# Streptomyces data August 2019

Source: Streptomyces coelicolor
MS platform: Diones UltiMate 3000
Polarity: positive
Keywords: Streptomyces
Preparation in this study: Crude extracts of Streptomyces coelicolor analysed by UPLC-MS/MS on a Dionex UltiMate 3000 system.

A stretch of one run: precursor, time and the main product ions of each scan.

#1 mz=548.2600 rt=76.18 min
- Tall, 50-100%: 512.2436
- Medium, 10-50%: 217.0497, 272.2010, 295.0602, 529.4810, 530.2544
- Short, 0-10%: 60.0449, 243.0287, 298.1809, 316.1906, 464.2453, 488.2438, 511.4710, 530.4846, 548.2656

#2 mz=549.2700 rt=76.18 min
- Tall, 50-100%: 513.2469
- Medium, 10-50%: 530.4854, 531.2568
- Short, 0-10%: 60.0454, 217.0495, 218.0534, 243.0293, 244.0322, 272.2007, 273.2050, 295.0599, 296.0636, 316.1900, 317.1944, 465.2447, 489.2464, 531.4863, 549.2734

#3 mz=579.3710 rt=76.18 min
- Tall, 50-100%: 458.2805
- Medium, 10-50%: 148.0758, 561.3583, 579.3687

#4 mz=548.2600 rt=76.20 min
- Tall, 50-100%: 512.2435
- Medium, 10-50%: 217.0496, 272.2009, 295.0601, 529.4813, 530.2546
- Short, 0-10%: 60.0443, 243.0291, 298.1800, 316.1905, 464.2435, 488.2450, 511.4717, 530.4838, 548.2651

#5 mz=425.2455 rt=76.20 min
- Tall, 50-100%: 407.2332, 425.2441
- Medium, 10-50%: 94.0294, 189.0660, 191.0816, 235.0714, 248.2010, 300.1960, 332.2220, 358.2007, 393.2173
- Short, 0-10%: 178.0505, 192.0850, 366.2300, 379.2379, 381.2540, 389.2234, 397.2483

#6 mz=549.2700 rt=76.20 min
- Tall, 50-100%: 513.2468
- Medium, 10-50%: 273.2039, 530.4841, 531.2585
- Short, 0-10%: 60.0456, 217.0495, 218.0531, 243.0305, 272.2014, 295.0614, 296.0633, 489.2498, 531.4890, 549.2687

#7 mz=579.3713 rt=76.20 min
- Tall, 50-100%: 458.2807
- Medium, 10-50%: 148.0758, 579.3696
- Short, 0-10%: 561.3591

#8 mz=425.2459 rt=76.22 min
- Tall, 50-100%: 332.2218, 407.2330, 425.2438
- Medium, 10-50%: 94.0294, 178.0501, 191.0815, 235.0710, 248.2010, 300.1958, 358.2012, 366.2300, 381.2538, 393.2169
- Short, 0-10%: 189.0658, 316.1913, 326.1744, 349.2266, 379.2374

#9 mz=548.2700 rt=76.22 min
- Tall, 50-100%: 512.2437
- Medium, 10-50%: 217.0498, 272.2010, 356.2222, 529.4813, 530.2542, 530.4830
- Short, 0-10%: 60.0454, 95.0862, 243.0290, 295.0602, 316.1899, 338.2119, 382.2012, 464.2429, 488.2434, 511.4716, 548.2665

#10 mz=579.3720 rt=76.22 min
- Tall, 50-100%: 458.2808
- Medium, 10-50%: 148.0758, 561.3593, 579.3690

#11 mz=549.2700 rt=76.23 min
- Tall, 50-100%: 513.2468
- Medium, 10-50%: 217.0507, 272.2022, 273.2043, 357.2274, 530.4844, 531.2574
- Short, 0-10%: 60.0457, 218.0540, 295.0633, 296.0649, 317.1957, 339.2155, 356.2224, 489.2499, 513.3235, 531.4871, 549.2682

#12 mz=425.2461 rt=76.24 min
- Tall, 50-100%: 300.1960, 332.2220, 407.2331, 425.2440
- Medium, 10-50%: 94.0295, 178.0501, 248.2009, 358.2010, 366.2303, 381.2535, 393.2170
- Short, 0-10%: 191.0814, 235.0719, 304.2274, 316.1910, 326.1761, 349.2270, 365.2234

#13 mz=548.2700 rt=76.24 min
- Tall, 50-100%: 356.2217, 512.2434
- Medium, 10-50%: 60.0455, 217.0497, 272.2007, 298.1803, 310.2165, 316.1909, 338.2114, 382.2016, 529.4813, 530.2545, 530.4844, 548.2652
- Short, 0-10%: 295.0593, 340.1908, 398.2325, 424.2114

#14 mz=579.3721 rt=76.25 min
- Tall, 50-100%: 458.2807
- Medium, 10-50%: 148.0758, 561.3597, 579.3690

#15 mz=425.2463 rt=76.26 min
- Tall, 50-100%: 332.2220, 407.2331, 425.2438
- Medium, 10-50%: 94.0295, 178.0500, 248.2010, 300.1960, 358.2014, 366.2301, 381.2534, 393.2174
- Short, 0-10%: 191.0818, 304.2268, 316.1916, 326.1737, 330.2052, 349.2279, 365.2218

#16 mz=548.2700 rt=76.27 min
- Tall, 50-100%: 356.2219
- Medium, 10-50%: 217.0498, 272.2011, 298.1798, 310.2165, 316.1910, 338.2115, 382.2013, 512.2433, 529.4808, 530.2543, 530.4826, 548.2643
- Short, 0-10%: 60.0455, 193.0498, 340.1905, 398.2328, 424.2124

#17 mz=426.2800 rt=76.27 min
- Tall, 50-100%: 262.2166, 408.2710
- Medium, 10-50%: 135.0555, 248.2011, 260.2011, 333.2251, 393.2411
- Short, 0-10%: 94.0296, 163.0504, 232.2059, 249.2042, 264.2323, 290.2116, 301.1989, 332.2219, 359.2036, 367.2332, 394.2152

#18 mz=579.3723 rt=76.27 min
- Tall, 50-100%: 458.2807
- Medium, 10-50%: 148.0760, 561.3599, 579.3689

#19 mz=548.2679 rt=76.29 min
- Tall, 50-100%: 356.2220
- Medium, 10-50%: 217.0495, 272.2008, 298.1799, 310.2165, 316.1909, 338.2114, 382.2015, 512.2435, 529.4808, 530.2537, 548.2651
- Short, 0-10%: 60.0455, 193.0499, 340.1914, 398.2331, 424.2120, 530.4821

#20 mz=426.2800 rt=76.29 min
- Tall, 50-100%: 262.2165, 408.2684
- Medium, 10-50%: 135.0537, 248.2009, 260.2008, 333.2251, 393.2413
- Short, 0-10%: 163.0502, 232.2061, 249.2049, 264.2322, 290.2110, 301.1993, 332.2218, 359.2035, 367.2338, 382.2561, 394.2234

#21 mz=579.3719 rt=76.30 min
- Tall, 50-100%: 458.2809
- Medium, 10-50%: 148.0758, 561.3596, 579.3695

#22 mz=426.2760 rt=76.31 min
- Tall, 50-100%: 262.2166, 408.2681
- Medium, 10-50%: 135.0555, 248.2011, 260.2011, 393.2411
- Short, 0-10%: 163.0502, 232.2061, 249.2043, 264.2322, 272.2010, 290.2110, 301.1993, 316.1908, 318.2065, 333.2250, 367.2334, 394.2223

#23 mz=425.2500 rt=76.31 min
- Tall, 50-100%: 332.2220, 393.2170, 407.2330, 425.2438
- Medium, 10-50%: 94.0294, 178.0500, 248.2009, 300.1957, 358.2009, 366.2301, 381.2534
- Short, 0-10%: 191.0817, 304.2274, 316.1912, 326.1750, 349.2270, 365.2217, 379.2379

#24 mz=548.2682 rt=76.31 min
- Tall, 50-100%: 356.2218, 512.2437
- Medium, 10-50%: 217.0495, 272.2013, 298.1795, 316.1913, 338.2112, 382.2015, 529.4813, 530.2543, 530.4835, 548.2650
- Short, 0-10%: 60.0455, 193.0501, 295.0609, 310.2146, 398.2331, 424.2103

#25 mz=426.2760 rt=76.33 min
- Tall, 50-100%: 262.2166, 408.2675
- Medium, 10-50%: 135.0555, 248.2012, 260.2010, 393.2410
- Short, 0-10%: 161.0710, 163.0502, 232.2062, 249.2047, 264.2319, 272.2010, 290.2115, 301.1992, 316.1909, 318.2067, 333.2252, 394.2236

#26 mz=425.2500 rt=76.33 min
- Tall, 50-100%: 332.2220, 393.2171, 407.2332, 425.2438
- Medium, 10-50%: 94.0295, 178.0500, 248.2009, 300.1959, 358.2012, 366.2301, 381.2536
- Short, 0-10%: 191.0816, 304.2270, 316.1915, 326.1753, 349.2271, 365.2234, 379.2383

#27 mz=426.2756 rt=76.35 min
- Tall, 50-100%: 262.2166, 408.2668
- Medium, 10-50%: 135.0555, 260.2008, 272.2011, 316.1911, 393.2413
- Short, 0-10%: 163.0502, 206.1539, 232.2061, 248.2011, 264.2321, 290.2114, 298.1800, 301.1996, 318.2070, 333.2249, 394.2234

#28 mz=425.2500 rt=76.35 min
- Tall, 50-100%: 332.2219, 393.2170, 407.2330, 425.2440
- Medium, 10-50%: 94.0294, 178.0500, 248.2009, 300.1958, 358.2010, 366.2299, 381.2540
- Short, 0-10%: 191.0815, 316.1909, 323.1382, 326.1741, 349.2280, 365.2216, 375.2081

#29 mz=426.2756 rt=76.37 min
- Tall, 50-100%: 262.2167, 408.2663
- Medium, 10-50%: 135.0555, 248.2010, 260.2010, 272.2010, 298.1799, 316.1909, 393.2418, 394.2161
- Short, 0-10%: 163.0503, 206.1538, 232.2062, 264.2320, 290.2115, 315.2072, 318.2052, 333.2252

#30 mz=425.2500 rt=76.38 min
- Tall, 50-100%: 393.2172, 425.2440
- Medium, 10-50%: 248.2010, 300.1961, 332.2221, 407.2333
- Short, 0-10%: 89.0605, 94.0293, 178.0499, 191.0816, 316.1910, 323.1383, 326.1748, 349.2264, 358.2004, 366.2287, 375.2055, 381.2548

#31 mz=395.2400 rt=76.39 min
- Tall, 50-100%: 367.2384, 395.2439
- Medium, 10-50%: 161.0711, 377.2218, 380.2653
- Short, 0-10%: 187.0509, 228.2030, 238.0981, 239.1018, 335.2305, 349.2285, 381.2357

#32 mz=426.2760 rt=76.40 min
- Tall, 50-100%: 262.2167, 408.2658
- Medium, 10-50%: 135.0555, 260.2011, 272.2010, 298.1801, 316.1909, 393.2410
- Short, 0-10%: 161.0717, 163.0503, 206.1539, 232.2059, 248.2011, 264.2324, 290.2117, 315.2072, 318.2062, 394.2141

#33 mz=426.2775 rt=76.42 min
- Tall, 50-100%: 262.2167, 272.2010, 316.1909, 408.2659
- Medium, 10-50%: 135.0555, 248.2011, 260.2009, 298.1800, 393.2411
- Short, 0-10%: 130.0502, 161.0716, 163.0506, 232.2059, 264.2317, 290.2138, 315.2067, 318.2074, 394.2153

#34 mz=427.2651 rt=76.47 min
- Tall, 50-100%: 298.2198
- Medium, 10-50%: 130.0502, 296.2040, 427.2603
- Short, 0-10%: 84.0451, 88.0400, 162.0220, 263.2198, 264.2307, 350.2147, 367.2412, 391.2411, 395.2318, 409.2649

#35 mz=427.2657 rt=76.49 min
- Tall, 50-100%: 298.2198
- Medium, 10-50%: 130.0501, 296.2041, 427.2609
- Short, 0-10%: 84.0451, 88.0400, 162.0220, 262.2160, 263.2199, 264.2320, 322.2189, 350.2155, 391.2406, 409.2675

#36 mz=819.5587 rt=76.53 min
- Tall, 50-100%: 787.5263, 819.5525
- Medium, 10-50%: 770.4984
- Short, 0-10%: 625.4855, 710.5015

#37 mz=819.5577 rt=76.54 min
- Tall, 50-100%: 787.5262, 819.5533
- Medium, 10-50%: 770.5001
- Short, 0-10%: 625.4866, 710.5002, 769.5100, 802.5270

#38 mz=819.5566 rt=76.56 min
- Tall, 50-100%: 787.5265, 819.5533
- Medium, 10-50%: 770.4999
- Short, 0-10%: 625.4856, 710.4975, 769.5132

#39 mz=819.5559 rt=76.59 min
- Tall, 50-100%: 787.5263, 819.5530
- Medium, 10-50%: 770.5005
- Short, 0-10%: 625.4827, 677.4793, 710.5031, 769.5182, 802.5258

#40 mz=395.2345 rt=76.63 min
- Tall, 50-100%: 377.2221
- Medium, 10-50%: 269.1535
- Short, 0-10%: 161.0711, 349.2272, 359.2114

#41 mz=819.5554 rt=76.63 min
- Tall, 50-100%: 787.5263, 819.5532
- Medium, 10-50%: 770.4985
- Short, 0-10%: 625.4846, 710.5001, 769.5173, 802.5281

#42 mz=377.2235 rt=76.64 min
- Tall, 50-100%: 377.2221
- Medium, 10-50%: 269.1536, 349.2269, 359.2111
- Short, 0-10%: 68.0505, 135.0555, 147.0557, 161.0713, 239.0814, 241.1588, 282.1853, 292.1212, 304.1564, 309.1615, 310.1796, 321.1594, 332.2018, 360.1961

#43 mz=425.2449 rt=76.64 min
- Tall, 50-100%: 425.2438
- Medium, 10-50%: 189.0659, 191.0816, 235.0714, 379.2375, 407.2332
- Short, 0-10%: 245.0913, 300.1957, 389.2224, 397.2484, 408.2377

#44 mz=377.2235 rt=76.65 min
- Tall, 50-100%: 377.2222
- Medium, 10-50%: 269.1535, 349.2273, 359.2114
- Short, 0-10%: 68.0505, 135.0553, 147.0554, 148.0639, 161.0712, 239.0813, 241.1583, 282.1859, 287.1646, 295.1440, 309.1599, 321.1596, 332.2025, 360.1957

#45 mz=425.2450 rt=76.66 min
- Tall, 50-100%: 425.2438
- Medium, 10-50%: 189.0660, 191.0815, 235.0714, 407.2331
- Short, 0-10%: 89.0604, 94.0295, 245.0923, 300.1957, 365.2217, 379.2379, 389.2222, 397.2483

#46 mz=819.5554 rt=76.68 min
- Tall, 50-100%: 787.5262, 819.5536
- Medium, 10-50%: 770.4997
- Short, 0-10%: 377.2235, 392.2720, 710.5032, 769.5095

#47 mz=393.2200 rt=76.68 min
- Tall, 50-100%: 393.2173
- Medium, 10-50%: 255.0762
- Short, 0-10%: 69.0707, 83.0863, 94.0295, 147.0553, 239.0824, 267.0768, 269.0927, 309.1241, 323.1389, 326.1762, 365.2216, 370.7502, 375.2041, 376.1904, 383.7465, 384.7455

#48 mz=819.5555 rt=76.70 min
- Tall, 50-100%: 787.5267, 819.5518
- Medium, 10-50%: 710.4971, 770.5007
- Short, 0-10%: 392.2706, 625.4810, 769.5159

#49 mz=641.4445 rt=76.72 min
- Tall, 50-100%: 432.2652, 641.4429
- Medium, 10-50%: 175.0868, 390.2543, 479.3633, 623.4308
- Short, 0-10%: 189.0660, 418.2467, 422.2466, 461.3518, 467.4003, 489.9333, 609.4166, 613.4441

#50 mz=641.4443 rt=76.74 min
- Tall, 50-100%: 432.2654, 479.3637, 641.4423
- Medium, 10-50%: 390.2540, 623.4307
- Short, 0-10%: 175.0867, 189.0662, 353.2198, 362.2601, 418.2495, 422.2417, 461.3477, 467.3997, 468.2517, 596.4134, 609.4184, 613.4465

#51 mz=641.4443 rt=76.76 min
- Tall, 50-100%: 432.2650, 479.3643, 641.4419
- Medium, 10-50%: 390.2538, 623.4316
- Short, 0-10%: 175.0870, 189.0663, 327.2072, 418.2500, 422.2462, 461.3545, 467.4006

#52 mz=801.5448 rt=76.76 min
- Tall, 50-100%: 742.5050, 769.5163, 801.5416
- Medium, 10-50%: 607.4410, 756.5214, 757.5274
- Short, 0-10%: 444.7385, 464.1608, 552.3296, 595.4460, 617.3732, 625.4883, 639.4631, 661.3882, 726.5139, 770.5259, 779.3757

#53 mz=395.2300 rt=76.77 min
- Tall, 50-100%: 377.2222
- Medium, 10-50%: 269.1537
- Short, 0-10%: 147.0554, 161.0713, 349.2270, 359.2119, 380.2638

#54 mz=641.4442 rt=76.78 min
- Tall, 50-100%: 432.2648, 479.3633, 641.4415
- Medium, 10-50%: 390.2540, 623.4321
- Short, 0-10%: 175.0871, 189.0664, 418.2463, 467.3997, 596.4173, 609.4168

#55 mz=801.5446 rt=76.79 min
- Tall, 50-100%: 742.5061, 757.5271, 769.5153, 801.5404
- Medium, 10-50%: 607.4346, 756.5180
- Short, 0-10%: 552.3337, 553.7900, 564.4294, 584.3540, 639.4568, 697.8585, 726.5073, 728.3405, 770.5192

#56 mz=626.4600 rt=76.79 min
- Tall, 50-100%: 486.2998, 499.3070
- Medium, 10-50%: 471.2776, 583.3984, 611.4315
- Short, 0-10%: 331.2902, 373.6547, 448.2912, 484.2905, 513.3236, 541.3517, 555.3713, 597.4232

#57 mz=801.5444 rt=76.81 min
- Tall, 50-100%: 742.5037, 757.5294, 769.5161, 801.5422
- Medium, 10-50%: 756.5228
- Short, 0-10%: 125.8870, 255.9111, 485.3527, 489.4745, 516.7748, 552.3334, 595.4547, 607.4397, 625.4896, 639.4633, 726.5132, 770.5300

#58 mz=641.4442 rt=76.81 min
- Tall, 50-100%: 432.2653, 479.3637, 641.4425
- Medium, 10-50%: 390.2534, 623.4286
- Short, 0-10%: 89.0604, 175.0866, 189.0660, 418.2470, 422.2403, 461.3529, 467.3972, 468.2488, 596.4208, 609.4233, 613.4491

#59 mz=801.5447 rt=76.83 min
- Tall, 50-100%: 742.5045, 769.5156, 801.5424
- Medium, 10-50%: 726.5112, 757.5287
- Short, 0-10%: 143.1433, 270.0993, 282.1030, 297.8467, 607.4355, 639.4573, 756.5194, 770.5217

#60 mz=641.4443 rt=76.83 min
- Tall, 50-100%: 432.2649, 641.4423
- Medium, 10-50%: 390.2536, 479.3638, 623.4310
- Short, 0-10%: 71.0864, 76.9159, 89.0601, 141.9740, 175.0863, 189.0664, 266.9260, 285.1127, 418.2495, 422.2427, 431.8168, 467.3992, 609.4078

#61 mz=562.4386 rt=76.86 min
- Tall, 50-100%: 343.2380, 400.3576, 544.4261, 562.4376
- Short, 0-10%: 189.0667, 190.0037, 232.2067, 313.7496, 325.2282, 372.3638, 533.7768

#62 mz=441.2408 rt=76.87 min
- Tall, 50-100%: 106.0293, 423.2281
- Medium, 10-50%: 207.0768, 233.0554, 351.2426, 363.2062, 381.2182, 391.2014, 395.2327, 409.2120, 441.2379
- Short, 0-10%: 189.1640, 201.0295, 207.1746, 217.1589, 335.2123, 413.2407, 427.2234

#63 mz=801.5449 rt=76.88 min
- Tall, 50-100%: 742.5045, 769.5162, 801.5409
- Medium, 10-50%: 607.4355, 757.5274
- Short, 0-10%: 116.0378, 119.1593, 639.4596, 726.5061, 756.5123, 769.3859, 770.5172

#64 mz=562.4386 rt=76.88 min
- Tall, 50-100%: 343.2378, 400.3577, 544.4258, 562.4368
- Short, 0-10%: 189.0665, 232.2066, 316.2644, 408.2664, 550.2305

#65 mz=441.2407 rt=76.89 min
- Tall, 50-100%: 106.0293, 423.2279
- Medium, 10-50%: 189.1642, 233.0557, 351.2434, 363.2065, 381.2173, 391.2011, 395.2327, 409.2120, 441.2380
- Short, 0-10%: 175.0500, 201.0292, 207.0765, 217.1586, 335.2104, 367.1646, 427.2240

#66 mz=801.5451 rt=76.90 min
- Tall, 50-100%: 742.5046, 757.5268, 769.5146, 801.5414
- Short, 0-10%: 84.9296, 143.0196, 251.7615, 507.7928, 607.4354, 631.8969, 652.2418, 726.5115, 756.5181, 770.5165

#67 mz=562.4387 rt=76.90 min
- Tall, 50-100%: 343.2378, 400.3574, 544.4264, 562.4368
- Short, 0-10%: 189.0667, 301.2271, 388.0944, 408.2637

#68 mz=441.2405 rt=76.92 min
- Tall, 50-100%: 395.2328, 423.2280
- Medium, 10-50%: 106.0293, 351.2432, 363.2062, 391.2017, 409.2122, 441.2367
- Short, 0-10%: 175.0503, 189.1641, 201.0298, 207.0762, 211.0863, 217.1591, 233.0565, 335.2118, 367.1657, 381.2173

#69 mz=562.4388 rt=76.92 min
- Tall, 50-100%: 400.3575, 544.4268, 562.4381
- Medium, 10-50%: 343.2378
- Short, 0-10%: 189.0663, 232.2064, 247.7656, 301.2271, 431.2103, 456.3304, 493.3644

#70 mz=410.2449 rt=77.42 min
- Tall, 50-100%: 382.2486, 410.2437
- Medium, 10-50%: 392.2329
- Short, 0-10%: 57.0709, 89.0604, 133.0860, 300.1706, 322.2278, 350.2224, 354.1809, 360.2072, 378.2163

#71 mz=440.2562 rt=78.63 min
- Tall, 50-100%: 302.2115, 380.2333
- Medium, 10-50%: 165.0660, 205.0608, 364.2403, 379.2382, 394.2485, 396.2652, 408.2284, 422.2444, 440.2552
- Short, 0-10%: 153.0664, 331.2005, 336.2449, 337.2266, 352.2390, 362.2227, 390.2179

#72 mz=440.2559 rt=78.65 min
- Tall, 50-100%: 302.2114, 380.2332
- Medium, 10-50%: 165.0659, 205.0610, 364.2402, 379.2377, 394.2494, 396.2642, 408.2285, 422.2439, 440.2545
- Short, 0-10%: 153.0658, 303.2066, 331.2015, 336.2460, 337.2273, 352.2390, 390.2168

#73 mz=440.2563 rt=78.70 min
- Tall, 50-100%: 302.2115, 380.2332
- Medium, 10-50%: 165.0659, 205.0609, 364.2400, 379.2378, 396.2650, 408.2282, 422.2433, 440.2544
- Short, 0-10%: 153.0660, 331.2010, 336.2446, 337.2278, 352.2388, 362.2234, 390.2177, 394.2496

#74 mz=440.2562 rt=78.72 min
- Tall, 50-100%: 302.2114, 380.2330
- Medium, 10-50%: 165.0660, 205.0616, 352.2370, 364.2413, 379.2372, 396.2644, 408.2288, 422.2443
- Short, 0-10%: 153.0661, 288.1963, 331.2008, 336.2459, 337.2263, 366.2173, 394.2483, 440.2560
